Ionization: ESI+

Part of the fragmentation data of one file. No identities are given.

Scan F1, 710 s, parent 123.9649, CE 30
66.035 6
83.061 100
107.061 27

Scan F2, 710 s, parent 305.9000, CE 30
50.075 33
51.070 38
60.074 100
88.926 36
96.865 99
104.881 32
106.906 31
130.874 34
172.931 35
183.093 31
232.032 33
232.246 38
254.890 39
264.874 49
280.050 38
282.884 56

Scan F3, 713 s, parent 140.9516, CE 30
55.946 43
60.081 41
60.887 22
61.000 26
67.936 37
96.864 19
96.973 49
99.936 19
112.967 73
113.964 21
115.965 20
116.972 100
117.946 43
117.980 21
126.972 27
130.978 23
135.957 38
140.951 84

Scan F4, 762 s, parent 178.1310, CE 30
57.992 8
58.066 37
88.022 7
119.050 100
172.953 18
